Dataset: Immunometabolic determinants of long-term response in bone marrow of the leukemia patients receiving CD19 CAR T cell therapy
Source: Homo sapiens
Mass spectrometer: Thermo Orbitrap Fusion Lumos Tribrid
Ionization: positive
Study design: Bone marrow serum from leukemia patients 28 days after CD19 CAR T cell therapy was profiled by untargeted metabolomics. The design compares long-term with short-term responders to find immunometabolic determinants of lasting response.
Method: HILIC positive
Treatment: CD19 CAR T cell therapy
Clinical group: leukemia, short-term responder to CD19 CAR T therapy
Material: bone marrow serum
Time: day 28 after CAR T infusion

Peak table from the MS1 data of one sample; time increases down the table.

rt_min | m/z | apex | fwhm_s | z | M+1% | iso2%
7.21 | 307.186 | 2.6e5 | 3 | - | - | -
7.21 | 224.104 | 2.0e5 | 2 | - | - | -
7.22 | 360.112 | 5.3e5 | 2 | - | - | -
7.22 | 127.133 | 3.9e5 | 4 | - | - | -
7.22 | 115.061 | 3.6e5 | 5 | - | - | -
7.22 | 174.112 | 2.3e5 | 4 | - | - | -
7.22 | 244.079 | 2.3e5 | 5 | - | - | -
7.22 | 238.008 | 2.0e5 | 2 | - | - | -
7.22 | 337.109 | 1.9e5 | 2 | - | - | -
7.23 | 79.125 | 1.3e6 | 5 | 1 | 9 | 19
7.23 | 255.097 | 2.0e5 | 2 | - | - | -
7.24 | 182.081 | 8.3e5 | 3 | - | - | -
7.24 | 186.074 | 3.9e5 | 2 | - | - | -
7.24 | 140.068 | 3.8e5 | 2 | - | - | -
7.25 | 128.953 | 6.7e5 | 3 | - | - | -
7.26 | 490.062 | 1.7e6 | 2 | - | - | -
7.26 | 226.045 | 1.6e6 | 3 | - | - | -
7.26 | 333.100 | 1.5e6 | 2 | - | - | -
7.26 | 389.149 | 1.1e6 | 2 | - | - | -
7.26 | 284.972 | 9.3e5 | 2 | - | - | -
7.27 | 141.999 | 1.0e6 | 3 | - | - | -
7.27 | 366.037 | 9.2e5 | 3 | - | - | -
7.27 | 106.996 | 9.0e5 | 2 | - | - | -
7.27 | 292.960 | 7.9e5 | 2 | - | - | -
7.27 | 390.051 | 6.0e5 | 2 | - | - | -
7.28 | 652.053 | 1.6e6 | 2 | - | - | -
7.28 | 244.954 | 1.6e6 | 12 | - | - | -
7.28 | 257.163 | 9.5e5 | 9 | - | - | -
7.28 | 448.040 | 8.7e5 | 3 | - | - | -
7.29 | 734.055 | 1.1e6 | 2 | - | - | -
7.29 | 246.951 | 6.0e5 | 3 | - | - | -
7.29 | 146.019 | 5.8e5 | 5 | - | - | -
7.30 | 104.988 | 1.7e6 | 6 | - | - | -
7.30 | 104.987 | 9.7e5 | 7 | - | - | -
7.30 | 408.960 | 8.8e5 | 5 | - | - | -
7.30 | 638.514 | 4.7e5 | 5 | - | - | -
7.31 | 108.253 | 7.5e5 | 6 | - | - | -
7.31 | 273.801 | 5.7e5 | 4 | - | - | -
7.31 | 75.446 | 4.7e5 | 6 | - | - | -
7.32 | 720.014 | 1.8e6 | 6 | - | - | -
